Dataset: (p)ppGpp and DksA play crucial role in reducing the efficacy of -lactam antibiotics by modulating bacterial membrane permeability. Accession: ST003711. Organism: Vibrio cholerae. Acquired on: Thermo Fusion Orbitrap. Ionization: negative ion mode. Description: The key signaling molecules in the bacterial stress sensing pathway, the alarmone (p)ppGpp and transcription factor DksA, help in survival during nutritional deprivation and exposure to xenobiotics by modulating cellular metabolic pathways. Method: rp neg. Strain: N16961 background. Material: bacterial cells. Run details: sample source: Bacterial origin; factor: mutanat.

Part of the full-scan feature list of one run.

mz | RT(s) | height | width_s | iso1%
91.0141 | 164 | 1.3e4 | 42 | -
342.9974 | 164 | 9.7e3 | 9 | -
91.2349 | 164 | 7.7e3 | 34 | -
185.8656 | 164 | 6.3e3 | 228 | -
90.7732 | 164 | 6.3e3 | 16 | -
278.0181 | 164 | 5.1e3 | 7 | -
214.8926 | 164 | 4.4e3 | 78 | -
196.9264 | 164 | 3.4e3 | 21 | -
182.9546 | 164 | 3.1e3 | 34 | -
136.8630 | 166 | 9.0e3 | 23 | -
200.0565 | 166 | 6.4e3 | 12 | -
281.8541 | 166 | 3.5e3 | 19 | -
190.8883 | 166 | 3.4e3 | 80 | -
366.8701 | 166 | 3.1e3 | 27 | -
297.0859 | 168 | 1.3e4 | 12 | -
322.0529 | 168 | 6.6e3 | 18 | -
403.8787 | 168 | 5.8e3 | 126 | -
232.9351 | 168 | 5.4e3 | 23 | -
177.0404 | 168 | 5.1e3 | 23 | -
230.8742 | 168 | 4.0e3 | 12 | -
158.8930 | 168 | 2.9e3 | 37 | -
107.9937 | 168 | 2.7e3 | 14 | -
228.9634 | 168 | 2.7e3 | 19 | -
115.0035 | 168 | 2.3e3 | 12 | -
196.9440 | 169 | 5.4e3 | 88 | -
124.0402 | 169 | 5.1e3 | 30 | -
223.9021 | 169 | 4.5e3 | 44 | -
261.8134 | 169 | 3.4e3 | 19 | -
135.9019 | 171 | 1.7e4 | 124 | -
350.8584 | 171 | 5.5e3 | 87 | -
347.0475 | 171 | 5.5e3 | 11 | -
157.8629 | 171 | 4.6e3 | 92 | -
165.9291 | 171 | 3.9e3 | 9 | -
342.0557 | 171 | 3.7e3 | 9 | -
239.0675 | 173 | 5.8e3 | 11 | -
283.9134 | 173 | 5.3e3 | 124 | -
194.8557 | 173 | 4.6e3 | 42 | -
244.9856 | 173 | 3.9e3 | 74 | -
257.9549 | 173 | 3.1e3 | 37 | -
184.8898 | 173 | 3.0e3 | 12 | -
304.9142 | 173 | 3.0e3 | 34 | -
286.9125 | 173 | 2.5e3 | 14 | -
210.9497 | 175 | 9.9e3 | 200 | -
90.9954 | 175 | 9.7e3 | 35 | -
279.0601 | 175 | 8.8e3 | 16 | -
162.8933 | 175 | 6.7e3 | 67 | -
135.0304 | 175 | 4.1e3 | 16 | -
247.8849 | 175 | 3.4e3 | 21 | -
191.9309 | 175 | 3.4e3 | 37 | -
103.0399 | 177 | 2.5e4 | 14 | -
161.0454 | 177 | 1.9e4 | 21 | -
136.8629 | 177 | 8.9e3 | 18 | -
388.8914 | 177 | 8.6e3 | 11 | -
325.0656 | 177 | 5.7e3 | 12 | -
199.0976 | 177 | 4.6e3 | 69 | -
389.0371 | 177 | 4.0e3 | 11 | -
325.9064 | 177 | 3.1e3 | 18 | -
162.9823 | 178 | 1.4e4 | 11 | -
119.9074 | 178 | 8.7e3 | 127 | -
118.9924 | 178 | 8.0e3 | 12 | -
218.8760 | 178 | 4.6e3 | 27 | -
159.9862 | 178 | 3.3e3 | 41 | -
102.0276 | 178 | 3.0e3 | 16 | -
273.8840 | 178 | 2.9e3 | 25 | -
281.9502 | 180 | 2.3e4 | 9 | -
235.9446 | 180 | 1.7e4 | 7 | -
271.9212 | 180 | 1.4e4 | 9 | -
217.8840 | 180 | 1.3e4 | 9 | -
664.0568 | 180 | 8.2e3 | 25 | -
321.9040 | 180 | 7.0e3 | 5 | -
302.9792 | 180 | 5.8e3 | 7 | -
350.0761 | 180 | 4.8e3 | 16 | -
349.9377 | 180 | 3.9e3 | 7 | -
252.9968 | 182 | 2.5e4 | 11 | -
261.8925 | 182 | 2.4e4 | 9 | -
215.8869 | 182 | 2.0e4 | 11 | -
225.9158 | 182 | 1.8e4 | 9 | -
263.8896 | 182 | 1.7e4 | 11 | -
90.9927 | 182 | 1.5e4 | 19 | -
253.8608 | 182 | 1.3e4 | 9 | -
251.8637 | 182 | 1.2e4 | 11 | -
311.8750 | 182 | 9.9e3 | 7 | -
655.1091 | 182 | 7.8e3 | 23 | -
263.8558 | 182 | 4.7e3 | 16 | -
162.0420 | 182 | 4.0e3 | 7 | -
143.8650 | 182 | 3.6e3 | 32 | -
196.9218 | 182 | 3.4e3 | 12 | -
633.1271 | 184 | 2.9e4 | 25 | 21
246.0620 | 184 | 2.7e4 | 12 | -
228.0515 | 184 | 9.5e3 | 12 | -
171.1026 | 184 | 3.3e3 | 18 | -
92.0097 | 184 | 3.1e3 | 34 | -
269.8452 | 185 | 7.5e3 | 173 | -
268.0440 | 185 | 5.5e3 | 11 | -
219.8627 | 187 | 9.9e3 | 92 | -
218.0671 | 187 | 8.6e3 | 9 | -
94.9248 | 187 | 3.9e3 | 30 | -
172.9578 | 187 | 2.8e3 | 12 | -
670.1650 | 189 | 2.2e4 | 32 | 28
146.9337 | 189 | 4.9e3 | 78 | -
330.8994 | 189 | 4.7e3 | 96 | -
159.8937 | 189 | 4.2e3 | 42 | -
140.0352 | 189 | 3.3e3 | 16 | -
139.0035 | 189 | 3.2e3 | 16 | -
296.9476 | 189 | 3.2e3 | 19 | -
327.8774 | 189 | 3.2e3 | 28 | -
377.8439 | 189 | 3.1e3 | 11 | -
375.8781 | 191 | 1.7e4 | 305 | -
163.8468 | 191 | 1.0e4 | 35 | -
277.8769 | 191 | 9.7e3 | 97 | -
218.0493 | 191 | 9.1e3 | 9 | -
90.7732 | 191 | 5.0e3 | 35 | -
277.9067 | 191 | 3.4e3 | 25 | -
278.8534 | 191 | 3.2e3 | 11 | -
121.9044 | 191 | 3.1e3 | 21 | -
90.9525 | 191 | 2.9e3 | 19 | -
231.8714 | 193 | 1.0e4 | 165 | -
365.8838 | 193 | 7.3e3 | 73 | -
118.9325 | 193 | 4.9e3 | 34 | -
186.9339 | 193 | 4.6e3 | 19 | -
437.8486 | 193 | 3.4e3 | 19 | -
311.0999 | 193 | 3.0e3 | 12 | -
94.9948 | 193 | 2.2e3 | 12 | -
186.9294 | 194 | 4.8e3 | 119 | -
365.8494 | 194 | 4.2e3 | 90 | -
275.8799 | 196 | 2.4e4 | 196 | -
256.8934 | 196 | 1.4e4 | 119 | -
92.0076 | 196 | 9.8e3 | 211 | -
213.1245 | 196 | 5.7e3 | 7 | -
369.8441 | 196 | 4.2e3 | 16 | -
106.9435 | 196 | 4.2e3 | 35 | -
247.8850 | 196 | 3.8e3 | 12 | -
437.8316 | 196 | 3.4e3 | 39 | -
85.0293 | 196 | 3.4e3 | 35 | -
244.8846 | 196 | 3.0e3 | 14 | -
88.9329 | 196 | 2.2e3 | 11 | -
125.0355 | 198 | 4.9e3 | 11 | -
136.8944 | 198 | 4.6e3 | 64 | -
359.8712 | 198 | 4.2e3 | 44 | -
420.8690 | 198 | 3.8e3 | 57 | -
343.9061 | 198 | 3.6e3 | 11 | -
264.9346 | 198 | 3.2e3 | 28 | -
145.0141 | 198 | 3.2e3 | 12 | -
360.8577 | 198 | 2.9e3 | 27 | -
246.9265 | 198 | 2.9e3 | 18 | -
301.9183 | 198 | 2.8e3 | 30 | -
215.1290 | 198 | 2.8e3 | 11 | -
393.8499 | 198 | 2.8e3 | 16 | -
257.9186 | 198 | 2.7e3 | 18 | -
125.8730 | 200 | 2.0e4 | 122 | -
353.8962 | 200 | 1.8e4 | 101 | -
90.9931 | 200 | 1.4e4 | 9 | -
161.8498 | 200 | 1.1e4 | 97 | -
98.0245 | 200 | 8.7e3 | 393 | -
269.9066 | 200 | 4.1e3 | 27 | -
165.8439 | 200 | 3.4e3 | 41 | -
268.8480 | 200 | 3.1e3 | 28 | -
171.1026 | 201 | 4.6e3 | 9 | -
182.9000 | 201 | 4.5e3 | 53 | -
91.0546 | 201 | 3.8e3 | 51 | -
179.8418 | 201 | 3.3e3 | 14 | -
558.0646 | 201 | 3.1e3 | 9 | -
155.0712 | 201 | 2.8e3 | 21 | -
184.8898 | 201 | 2.4e3 | 14 | -
196.9218 | 201 | 2.1e3 | 11 | -
299.9193 | 203 | 1.6e4 | 438 | -
180.8996 | 203 | 1.3e4 | 418 | -
184.9159 | 203 | 9.1e3 | 111 | -
224.9088 | 203 | 7.9e3 | 50 | -
392.8684 | 203 | 6.9e3 | 97 | -
307.8960 | 203 | 5.5e3 | 257 | -
149.0243 | 203 | 5.1e3 | 145 | -
291.8838 | 203 | 4.5e3 | 96 | -
463.8962 | 203 | 4.2e3 | 34 | -
191.9315 | 203 | 3.7e3 | 25 | -
161.8756 | 203 | 3.7e3 | 9 | -
160.8438 | 203 | 3.6e3 | 34 | -
289.8902 | 203 | 2.8e3 | 21 | -
257.0781 | 205 | 3.1e4 | 11 | -
201.8021 | 205 | 4.5e3 | 51 | -
387.8757 | 205 | 3.6e3 | 81 | -
303.8962 | 205 | 3.2e3 | 39 | -
379.9313 | 205 | 2.8e3 | 16 | -
147.9700 | 205 | 2.8e3 | 12 | -
91.0113 | 207 | 1.1e4 | 28 | -
167.8366 | 207 | 8.9e3 | 65 | -
213.0041 | 207 | 6.8e3 | 21 | -
135.0120 | 207 | 5.7e3 | 7 | -
456.8789 | 207 | 4.7e3 | 96 | -
107.9936 | 207 | 3.3e3 | 30 | -
201.1133 | 207 | 3.2e3 | 48 | -
181.9471 | 207 | 2.9e3 | 21 | -
223.9022 | 207 | 2.9e3 | 14 | -
104.9280 | 207 | 2.8e3 | 11 | -
325.9064 | 207 | 2.4e3 | 11 | -
116.0351 | 208 | 3.3e4 | 505 | -
91.0142 | 208 | 1.8e4 | 28 | -
209.9491 | 208 | 1.6e4 | 166 | -
220.8453 | 208 | 4.6e3 | 50 | -
203.8444 | 208 | 4.5e3 | 88 | -
528.8435 | 208 | 4.5e3 | 46 | -
368.8898 | 208 | 3.2e3 | 37 | -
153.9125 | 208 | 3.1e3 | 16 | -
246.9653 | 208 | 2.9e3 | 34 | -
132.8677 | 210 | 3.3e4 | 27 | -
511.7925 | 210 | 4.6e3 | 78 | -
199.8869 | 210 | 4.4e3 | 96 | -
91.2345 | 210 | 3.4e3 | 16 | -
164.8966 | 210 | 2.9e3 | 9 | -
174.8871 | 210 | 2.8e3 | 16 | -
363.8934 | 210 | 2.8e3 | 14 | -
371.9012 | 212 | 2.8e4 | 225 | -
350.0720 | 212 | 1.5e4 | 7 | -
411.8813 | 212 | 6.0e3 | 67 | -
469.9132 | 212 | 5.6e3 | 60 | -
657.1337 | 212 | 5.4e3 | 18 | -
248.8872 | 212 | 4.0e3 | 42 | -
332.9222 | 212 | 3.3e3 | 23 | -
410.8127 | 212 | 3.0e3 | 23 | -
296.9477 | 212 | 2.8e3 | 18 | -
421.8837 | 214 | 8.5e3 | 73 | -
112.0038 | 214 | 4.4e3 | 21 | -
244.8847 | 214 | 4.0e3 | 18 | -
556.8163 | 214 | 4.0e3 | 65 | -
155.8655 | 214 | 3.6e3 | 30 | -
524.8664 | 214 | 3.0e3 | 18 | -
267.8481 | 216 | 3.1e4 | 182 | -
128.9594 | 216 | 2.6e4 | 117 | -
159.0297 | 216 | 6.1e3 | 12 | -
172.8678 | 216 | 5.9e3 | 85 | -
433.8369 | 216 | 4.2e3 | 96 | -
437.8484 | 216 | 3.2e3 | 21 | -
146.9827 | 216 | 3.1e3 | 12 | -
90.9527 | 216 | 2.8e3 | 28 | -
689.0881 | 217 | 1.5e4 | 34 | -
201.9061 | 217 | 1.1e4 | 161 | -
679.0995 | 217 | 8.1e3 | 39 | -
370.8864 | 217 | 5.7e3 | 83 | -
213.8732 | 217 | 5.6e3 | 44 | -
300.9026 | 217 | 4.9e3 | 18 | -
443.8311 | 217 | 4.0e3 | 30 | -
438.8739 | 217 | 2.9e3 | 12 | -
135.0311 | 217 | 2.8e3 | 21 | -
335.8912 | 219 | 2.0e4 | 250 | -
298.0699 | 219 | 1.2e4 | 9 | -
91.0118 | 219 | 8.8e3 | 27 | -
314.8521 | 219 | 4.2e3 | 34 | -
250.1450 | 219 | 3.4e3 | 27 | -
391.8880 | 219 | 3.3e3 | 18 | -
177.8447 | 219 | 3.3e3 | 18 | -
418.9159 | 219 | 3.1e3 | 14 | -
216.9373 | 219 | 3.0e3 | 16 | -
90.9924 | 221 | 1.3e4 | 21 | -
378.0979 | 221 | 9.0e3 | 7 | -
263.9555 | 221 | 6.7e3 | 73 | -
115.0147 | 221 | 5.3e3 | 188 | -
170.9442 | 221 | 4.5e3 | 44 | -
264.9345 | 221 | 4.0e3 | 11 | -
190.0179 | 221 | 3.9e3 | 19 | -
191.9307 | 221 | 3.7e3 | 19 | -
437.8316 | 221 | 3.4e3 | 16 | -
484.8345 | 221 | 2.8e3 | 14 | -
439.8887 | 223 | 9.3e3 | 67 | -
700.0781 | 223 | 4.8e3 | 21 | -
324.9427 | 223 | 4.0e3 | 119 | -
215.8868 | 223 | 3.4e3 | 32 | -
147.9700 | 223 | 3.3e3 | 9 | -
172.8320 | 223 | 2.9e3 | 14 | -
259.1301 | 224 | 3.3e4 | 7 | -
127.0399 | 224 | 3.2e4 | 9 | -
164.8360 | 224 | 1.6e4 | 140 | -
90.7731 | 224 | 4.7e3 | 28 | -
238.9370 | 224 | 3.6e3 | 16 | -
176.9603 | 224 | 3.2e3 | 11 | -
164.0352 | 224 | 2.7e3 | 14 | -
111.0198 | 226 | 3.4e4 | 23 | -
183.0274 | 226 | 1.1e4 | 9 | -
551.0825 | 226 | 1.1e4 | 14 | -
169.8336 | 226 | 6.8e3 | 78 | -
73.0293 | 226 | 4.8e3 | 60 | -
163.9134 | 226 | 3.2e3 | 34 | -
128.8779 | 226 | 2.8e3 | 12 | -
217.1194 | 228 | 8.2e3 | 9 | -
488.8289 | 228 | 6.8e3 | 103 | -
165.8943 | 228 | 4.1e3 | 16 | -
266.8509 | 228 | 4.1e3 | 69 | -
261.8134 | 228 | 4.0e3 | 101 | -
292.8702 | 228 | 3.6e3 | 19 | -
462.8790 | 228 | 3.1e3 | 37 | -
90.9524 | 228 | 2.7e3 | 11 | -
192.9288 | 230 | 2.7e4 | 246 | -
535.6178 | 230 | 1.2e4 | 14 | -
178.0873 | 230 | 6.6e3 | 32 | -
174.8284 | 230 | 3.5e3 | 23 | -
228.9634 | 230 | 3.2e3 | 23 | -
134.0471 | 231 | 3.1e4 | 46 | -
144.0665 | 231 | 1.4e4 | 166 | -
169.0869 | 231 | 3.4e3 | 18 | -
191.9309 | 231 | 3.0e3 | 19 | -
232.0440 | 233 | 2.6e4 | 7 | -
142.0508 | 233 | 9.0e3 | 58 | -
238.1086 | 233 | 6.3e3 | 21 | -
188.0564 | 233 | 5.6e3 | 7 | -
91.2350 | 233 | 4.9e3 | 11 | -
173.0455 | 233 | 4.3e3 | 12 | -
220.8455 | 233 | 2.9e3 | 7 | -
135.0311 | 235 | 6.6e3 | 25 | -
88.9879 | 235 | 4.6e3 | 23 | -
247.8850 | 235 | 3.5e3 | 14 | -
376.0667 | 237 | 2.6e4 | 5 | -
593.1560 | 237 | 1.5e4 | 9 | -
123.0086 | 239 | 7.1e3 | 404 | -
241.8826 | 239 | 3.5e3 | 18 | -
112.9991 | 240 | 1.9e4 | 246 | -
90.9953 | 240 | 9.6e3 | 39 | -
878.1758 | 240 | 8.7e3 | 16 | -
113.0606 | 240 | 6.8e3 | 306 | -
575.5998 | 240 | 5.5e3 | 7 | -
91.2345 | 240 | 5.0e3 | 27 | -
420.8687 | 240 | 4.4e3 | 14 | -
170.8708 | 242 | 8.1e3 | 229 | -
393.8497 | 242 | 4.4e3 | 9 | -
249.9639 | 242 | 3.7e3 | 27 | -
118.9326 | 242 | 3.2e3 | 19 | -
199.0976 | 242 | 3.1e3 | 14 | -
171.1026 | 242 | 2.6e3 | 12 | -
478.1140 | 244 | 2.2e4 | 12 | -
187.9418 | 244 | 1.8e4 | 330 | -
332.1465 | 244 | 1.8e4 | 5 | -
136.8628 | 244 | 8.4e3 | 11 | -
614.6523 | 244 | 4.8e3 | 9 | -
492.8058 | 244 | 4.7e3 | 18 | -
357.8730 | 244 | 4.1e3 | 14 | -
246.8645 | 244 | 4.0e3 | 50 | -
222.8299 | 244 | 3.9e3 | 21 | -
148.9389 | 244 | 3.8e3 | 14 | -
85.0293 | 244 | 3.7e3 | 30 | -
91.0545 | 244 | 3.0e3 | 14 | -
314.8520 | 244 | 2.7e3 | 12 | -
466.0869 | 246 | 1.1e4 | 7 | -
158.8466 | 246 | 3.9e3 | 113 | -
400.9095 | 246 | 3.7e3 | 28 | -
574.7599 | 246 | 3.3e3 | 11 | -
241.8922 | 246 | 3.3e3 | 14 | -
879.1790 | 246 | 3.2e3 | 16 | -
266.0897 | 247 | 3.3e4 | 7 | -
132.8677 | 247 | 2.9e4 | 165 | -
137.0355 | 247 | 5.5e3 | 115 | -
182.8966 | 247 | 5.2e3 | 135 | -
276.9241 | 247 | 4.3e3 | 19 | -
220.8453 | 247 | 3.4e3 | 37 | -
343.8673 | 247 | 3.4e3 | 44 | -
582.8809 | 247 | 3.2e3 | 21 | -
90.9525 | 247 | 3.0e3 | 25 | -
443.8656 | 249 | 1.1e4 | 330 | -
147.0120 | 249 | 1.1e4 | 9 | -
365.8888 | 249 | 5.3e3 | 16 | -
320.8865 | 249 | 5.2e3 | 112 | -
143.8650 | 249 | 4.3e3 | 83 | -
520.9106 | 249 | 4.3e3 | 11 | -
330.8993 | 249 | 4.2e3 | 18 | -
141.0192 | 249 | 4.0e3 | 19 | -
172.9578 | 249 | 3.1e3 | 30 | -
191.9318 | 249 | 3.1e3 | 11 | -
359.8711 | 249 | 3.0e3 | 11 | -
249.9051 | 249 | 3.0e3 | 16 | -
127.0399 | 251 | 2.7e4 | 9 | -
143.0348 | 251 | 8.7e3 | 351 | -
83.0500 | 251 | 5.2e3 | 11 | -
165.8943 | 251 | 3.9e3 | 12 | -
418.9159 | 251 | 3.8e3 | 14 | -
442.8943 | 251 | 3.4e3 | 18 | -
588.8981 | 251 | 3.3e3 | 16 | -
334.8802 | 251 | 3.1e3 | 7 | -
165.8439 | 251 | 2.8e3 | 16 | -
92.0097 | 251 | 2.7e3 | 14 | -
127.0148 | 253 | 1.7e4 | 229 | -
233.9469 | 253 | 3.8e3 | 12 | -
162.9398 | 253 | 3.7e3 | 32 | -
155.8655 | 253 | 2.5e3 | 12 | -
437.8486 | 253 | 2.4e3 | 11 | -
90.9928 | 254 | 1.7e4 | 60 | -
91.0142 | 254 | 1.5e4 | 16 | -
185.0455 | 254 | 1.1e4 | 7 | -
552.0360 | 254 | 1.0e4 | 11 | -
208.9366 | 254 | 7.8e3 | 65 | -
615.1119 | 254 | 7.1e3 | 9 | -
574.0185 | 254 | 5.4e3 | 11 | -
198.9364 | 254 | 5.1e3 | 53 | -
118.9924 | 254 | 3.6e3 | 23 | -
291.8836 | 254 | 2.7e3 | 18 | -
91.0138 | 256 | 1.8e4 | 7 | -
136.8629 | 256 | 7.8e3 | 30 | -
599.6473 | 256 | 7.1e3 | 12 | -
361.8725 | 256 | 5.0e3 | 39 | -
174.8286 | 256 | 4.8e3 | 16 | -
257.9549 | 256 | 3.4e3 | 25 | -
442.0528 | 258 | 9.4e3 | 25 | -
91.2348 | 258 | 7.3e3 | 18 | -
90.7729 | 258 | 7.0e3 | 32 | -
